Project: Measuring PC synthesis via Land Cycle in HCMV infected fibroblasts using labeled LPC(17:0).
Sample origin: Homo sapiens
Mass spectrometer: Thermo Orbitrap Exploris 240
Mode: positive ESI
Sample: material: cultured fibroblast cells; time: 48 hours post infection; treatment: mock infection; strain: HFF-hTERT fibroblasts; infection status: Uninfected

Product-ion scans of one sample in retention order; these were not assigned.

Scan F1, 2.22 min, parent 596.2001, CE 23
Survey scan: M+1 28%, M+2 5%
above 70% of base peak	596.199
below 10%	70.995 73.973 251.860 516.320 154.061 331.152 77.956

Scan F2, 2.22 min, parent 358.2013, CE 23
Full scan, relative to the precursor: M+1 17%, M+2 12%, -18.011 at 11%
above 70% of base peak	358.204
30-70%	168.131 79.065 174.215 58.941 257.940 68.902

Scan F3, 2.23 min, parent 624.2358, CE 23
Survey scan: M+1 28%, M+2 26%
above 70% of base peak	202.089
30-70%	253.030 180.914 283.984 141.048 188.047 418.842

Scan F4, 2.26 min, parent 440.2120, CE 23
above 70% of base peak	440.212
10-30%	311.130
below 10%	202.066 364.821

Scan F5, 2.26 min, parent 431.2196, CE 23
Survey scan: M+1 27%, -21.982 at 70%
above 70% of base peak	431.219
below 10%	361.026 401.941 228.960 238.862 59.025 110.066 217.236

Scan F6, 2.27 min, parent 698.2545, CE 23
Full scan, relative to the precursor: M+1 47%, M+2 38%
above 70% of base peak	245.234 659.560 295.102 80.948 490.107 133.016

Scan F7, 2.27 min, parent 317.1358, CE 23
above 70% of base peak	317.135
below 10%	103.890 52.996 66.049

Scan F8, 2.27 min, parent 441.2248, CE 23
above 70% of base peak	441.221
below 10%	228.966 312.133 413.956 123.855 125.115 89.051 123.991

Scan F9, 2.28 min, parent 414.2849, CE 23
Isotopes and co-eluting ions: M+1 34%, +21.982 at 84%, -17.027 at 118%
above 70% of base peak	80.948 177.846
30-70%	125.991

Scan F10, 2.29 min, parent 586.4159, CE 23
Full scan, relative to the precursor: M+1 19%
above 70% of base peak	202.089 87.044 284.727
30-70%	229.088 153.159 488.176 479.766

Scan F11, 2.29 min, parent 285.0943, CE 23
above 70% of base peak	285.094
below 10%	268.091 155.952 255.075 122.036 149.966

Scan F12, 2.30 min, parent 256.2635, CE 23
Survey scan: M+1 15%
above 70% of base peak	256.263
below 10%	228.968

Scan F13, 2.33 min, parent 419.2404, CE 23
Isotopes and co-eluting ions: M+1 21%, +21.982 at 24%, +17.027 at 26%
above 70% of base peak	419.239
below 10%	271.983 228.964 168.925 331.887

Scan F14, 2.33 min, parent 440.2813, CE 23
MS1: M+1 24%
above 70% of base peak	311.130
10-30%	195.000 95.901 263.905 180.865
below 10%	350.723 121.157 273.316 56.057

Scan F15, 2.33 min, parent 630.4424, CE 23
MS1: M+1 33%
above 70% of base peak	210.115 219.913 470.019 465.084 235.917 196.077 275.018 310.022

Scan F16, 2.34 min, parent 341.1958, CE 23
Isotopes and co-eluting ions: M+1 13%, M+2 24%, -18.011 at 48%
above 70% of base peak	341.193
30-70%	228.966 337.005 203.085 323.112 241.877 87.894 270.868 102.943 50.013

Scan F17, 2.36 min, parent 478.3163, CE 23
above 70% of base peak	228.962 107.009 155.046 63.902 296.929
30-70%	288.174

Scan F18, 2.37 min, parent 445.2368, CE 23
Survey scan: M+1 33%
above 70% of base peak	445.236
below 10%	162.985 291.981 67.882 358.133

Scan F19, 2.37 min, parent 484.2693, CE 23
above 70% of base peak	484.276
10-30%	287.685 355.137 406.760

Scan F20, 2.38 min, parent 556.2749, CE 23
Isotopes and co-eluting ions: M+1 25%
above 70% of base peak	533.955 443.298 451.192 376.732 263.946 382.176 71.037 73.004

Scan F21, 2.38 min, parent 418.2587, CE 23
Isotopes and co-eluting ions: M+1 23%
above 70% of base peak	56.078 380.035 53.043 96.983

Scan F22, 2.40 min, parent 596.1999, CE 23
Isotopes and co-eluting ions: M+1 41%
above 70% of base peak	596.200
below 10%	544.819 591.115 111.845 327.017 347.842

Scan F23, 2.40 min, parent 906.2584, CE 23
above 70% of base peak	355.071
30-70%	483.543 868.386 429.087 248.215 111.048

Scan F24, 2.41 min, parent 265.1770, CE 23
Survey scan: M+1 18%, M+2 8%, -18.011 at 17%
above 70% of base peak	265.179
below 10%	209.117 57.070 228.968

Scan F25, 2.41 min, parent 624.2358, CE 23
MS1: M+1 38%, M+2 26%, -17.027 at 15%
above 70% of base peak	217.805 351.381 443.192 265.228 219.762 352.115 276.337

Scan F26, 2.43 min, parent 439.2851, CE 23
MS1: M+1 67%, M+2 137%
above 70% of base peak	424.951
30-70%	284.723 78.096 310.133 227.955 83.902 329.166 147.194 341.338 181.137 126.064

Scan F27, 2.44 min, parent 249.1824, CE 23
above 70% of base peak	249.184
below 10%	231.174 58.911

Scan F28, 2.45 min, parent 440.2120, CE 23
above 70% of base peak	440.211
10-30%	311.129
below 10%	228.964 370.825 64.091 203.056 91.909 78.002 207.864 219.009 104.001 207.834 89.965

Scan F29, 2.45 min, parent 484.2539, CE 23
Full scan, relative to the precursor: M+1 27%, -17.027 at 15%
above 70% of base peak	228.961 337.126
30-70%	71.973 210.812 367.865 72.911 158.161 106.070 77.936

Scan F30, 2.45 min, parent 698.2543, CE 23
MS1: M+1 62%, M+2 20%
above 70% of base peak	202.089
30-70%	190.872 626.486 463.702 298.995

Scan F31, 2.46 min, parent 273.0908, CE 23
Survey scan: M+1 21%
above 70% of base peak	273.091
below 10%	105.943

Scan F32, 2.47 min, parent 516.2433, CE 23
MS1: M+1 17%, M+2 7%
above 70% of base peak	516.243
below 10%	228.965 122.242 142.462 222.558 199.300 66.344 82.369 100.142

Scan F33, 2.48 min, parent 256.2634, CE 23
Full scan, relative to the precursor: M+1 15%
above 70% of base peak	256.263

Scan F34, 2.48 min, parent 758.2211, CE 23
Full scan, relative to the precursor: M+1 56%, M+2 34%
above 70% of base peak	299.062 429.088
30-70%	503.106 355.070 415.036 359.028 281.051
10-30%	221.085 225.042 295.104 341.018 80.948 202.089 239.095 149.045
below 10%	483.072 640.494 475.007

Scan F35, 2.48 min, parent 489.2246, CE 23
above 70% of base peak	418.996 104.908 117.983

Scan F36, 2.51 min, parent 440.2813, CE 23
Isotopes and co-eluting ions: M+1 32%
above 70% of base peak	311.130
10-30%	311.110 375.855 126.033 379.832 412.338 240.111

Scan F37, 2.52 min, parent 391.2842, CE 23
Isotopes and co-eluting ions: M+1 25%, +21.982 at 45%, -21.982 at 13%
above 70% of base peak	71.357 68.885 56.232 143.472 55.877 105.282 61.542 356.588 60.175 65.371 90.542 243.130

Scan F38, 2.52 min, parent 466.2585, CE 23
above 70% of base peak	381.444 398.437 138.005 140.154 108.871 108.013

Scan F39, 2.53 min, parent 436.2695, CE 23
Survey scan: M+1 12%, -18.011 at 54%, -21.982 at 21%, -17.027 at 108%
above 70% of base peak	72.955 385.456 76.905 344.720 361.258 156.883 52.958 288.318

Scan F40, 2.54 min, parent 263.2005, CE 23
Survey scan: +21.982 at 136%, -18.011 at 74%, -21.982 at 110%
above 70% of base peak	263.200
10-30%	68.970 116.028 254.136
below 10%	63.004 53.067 76.095

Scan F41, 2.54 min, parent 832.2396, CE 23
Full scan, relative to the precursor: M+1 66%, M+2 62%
above 70% of base peak	355.070
10-30%	299.062 239.095 281.051 415.037 221.085 429.089 202.089
below 10%	359.030 228.963 796.693 613.536 320.865 394.848 130.858 136.147 180.217 336.318

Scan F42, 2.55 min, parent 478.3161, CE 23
above 70% of base peak	228.968
30-70%	78.084 279.334 106.878

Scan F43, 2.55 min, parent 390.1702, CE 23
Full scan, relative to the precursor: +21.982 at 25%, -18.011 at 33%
above 70% of base peak	256.207 266.775 115.055 315.770

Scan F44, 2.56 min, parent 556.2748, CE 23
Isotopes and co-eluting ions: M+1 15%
above 70% of base peak	96.382 295.603
30-70%	261.752 92.624 78.098 59.149 228.964 99.490 63.523 62.359

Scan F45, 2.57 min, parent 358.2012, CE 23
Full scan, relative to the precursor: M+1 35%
above 70% of base peak	202.089 358.204
30-70%	167.027

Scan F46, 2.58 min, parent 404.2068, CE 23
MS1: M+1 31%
above 70% of base peak	280.558 114.837 118.627 274.818 52.917 65.816

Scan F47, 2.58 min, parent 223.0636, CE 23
above 70% of base peak	223.063
30-70%	202.078
10-30%	207.032 145.065 202.795 171.133 143.860
below 10%	189.163

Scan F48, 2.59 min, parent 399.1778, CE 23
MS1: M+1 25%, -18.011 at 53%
above 70% of base peak	399.178
10-30%	202.078
below 10%	169.989 58.953

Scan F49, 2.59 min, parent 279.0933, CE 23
above 70% of base peak	279.094
30-70%	202.078
below 10%	149.886 191.097

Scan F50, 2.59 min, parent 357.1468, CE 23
above 70% of base peak	357.147
30-70%	202.078
below 10%	248.208 287.006 300.911 65.923

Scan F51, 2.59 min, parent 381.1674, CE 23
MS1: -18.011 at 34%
above 70% of base peak	381.171
30-70%	202.078
below 10%	361.812 80.948 98.038 148.956 209.982 313.194 157.819 107.952

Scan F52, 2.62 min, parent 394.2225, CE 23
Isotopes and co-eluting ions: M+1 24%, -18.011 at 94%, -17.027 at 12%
above 70% of base peak	202.078
10-30%	277.347 228.969 61.885 63.060 79.035

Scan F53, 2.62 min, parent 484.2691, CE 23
above 70% of base peak	202.077
30-70%	484.272
10-30%	53.682 182.321 63.670 108.873 55.136 111.675

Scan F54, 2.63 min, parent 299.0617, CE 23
above 70% of base peak	225.127 299.060 214.947

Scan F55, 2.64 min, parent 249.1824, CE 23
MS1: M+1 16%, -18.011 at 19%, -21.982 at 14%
above 70% of base peak	249.184
below 10%	228.967 77.896 155.941 182.038

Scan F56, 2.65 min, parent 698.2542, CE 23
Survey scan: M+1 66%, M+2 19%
above 70% of base peak	225.044 377.850 359.776 536.285 645.421 496.413 148.852

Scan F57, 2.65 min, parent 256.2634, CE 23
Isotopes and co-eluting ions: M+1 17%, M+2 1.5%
above 70% of base peak	256.263

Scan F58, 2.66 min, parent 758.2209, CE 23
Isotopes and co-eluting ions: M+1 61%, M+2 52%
above 70% of base peak	299.062
30-70%	429.089 503.107 281.051 359.029 415.036 355.070
10-30%	221.085 239.095 225.044 149.045
below 10%	341.019 80.948 295.103 167.055 228.972 758.223 637.993

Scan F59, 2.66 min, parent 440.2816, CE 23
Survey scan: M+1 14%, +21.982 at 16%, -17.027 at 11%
above 70% of base peak	153.995 165.928 60.970 233.267 383.461

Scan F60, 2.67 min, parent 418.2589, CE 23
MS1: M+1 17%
above 70% of base peak	228.966 270.073 164.942 396.921 217.862 162.956

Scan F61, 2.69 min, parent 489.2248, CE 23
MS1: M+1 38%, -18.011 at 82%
above 70% of base peak	489.223
below 10%	57.160 343.498 276.221 260.346 254.428 255.462 307.265 111.405

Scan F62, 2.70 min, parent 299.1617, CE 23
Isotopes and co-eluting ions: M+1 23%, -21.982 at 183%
above 70% of base peak	299.164
10-30%	202.089 225.128 97.945 77.938 280.236 51.984

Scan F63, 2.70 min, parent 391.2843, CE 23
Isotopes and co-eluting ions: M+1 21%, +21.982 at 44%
above 70% of base peak	150.011 208.115 217.120 220.016 373.814 342.681 307.309 71.881 75.935 84.003

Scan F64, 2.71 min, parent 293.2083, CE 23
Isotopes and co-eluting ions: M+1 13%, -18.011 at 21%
above 70% of base peak	293.209
below 10%	85.061

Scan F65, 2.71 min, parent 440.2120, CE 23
above 70% of base peak	440.212
10-30%	311.129 154.952 247.821
below 10%	79.053 85.098 157.935 316.107

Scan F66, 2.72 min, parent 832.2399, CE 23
above 70% of base peak	355.070
30-70%	299.062
10-30%	281.051 429.088 415.036 202.089 221.084 239.095 228.972
below 10%	828.888 446.223 179.226 353.867 206.907 348.877

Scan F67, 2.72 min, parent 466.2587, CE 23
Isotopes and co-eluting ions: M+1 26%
above 70% of base peak	462.769 57.965 61.001 390.165

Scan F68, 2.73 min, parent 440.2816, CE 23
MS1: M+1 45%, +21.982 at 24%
above 70% of base peak	311.131 90.997 250.850 237.899 62.035 150.866 403.382 159.004

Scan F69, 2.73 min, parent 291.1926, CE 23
above 70% of base peak	291.195
10-30%	202.089 202.066 221.154 276.183 77.052

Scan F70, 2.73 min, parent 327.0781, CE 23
above 70% of base peak	327.078
below 10%	307.142 110.027 205.199 205.912 67.893 80.014 79.933 103.025

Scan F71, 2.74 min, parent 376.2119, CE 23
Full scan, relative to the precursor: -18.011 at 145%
above 70% of base peak	376.215 203.146 227.800 51.966

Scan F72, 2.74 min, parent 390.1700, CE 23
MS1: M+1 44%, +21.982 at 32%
above 70% of base peak	228.967
30-70%	102.058 381.153 65.970 349.712 150.094

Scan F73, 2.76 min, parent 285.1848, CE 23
above 70% of base peak	285.185
10-30%	202.090
below 10%	255.868 86.001 215.068

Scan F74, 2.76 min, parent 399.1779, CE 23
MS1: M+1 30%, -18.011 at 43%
above 70% of base peak	399.178
below 10%	199.073 127.149 195.817 69.906 376.086
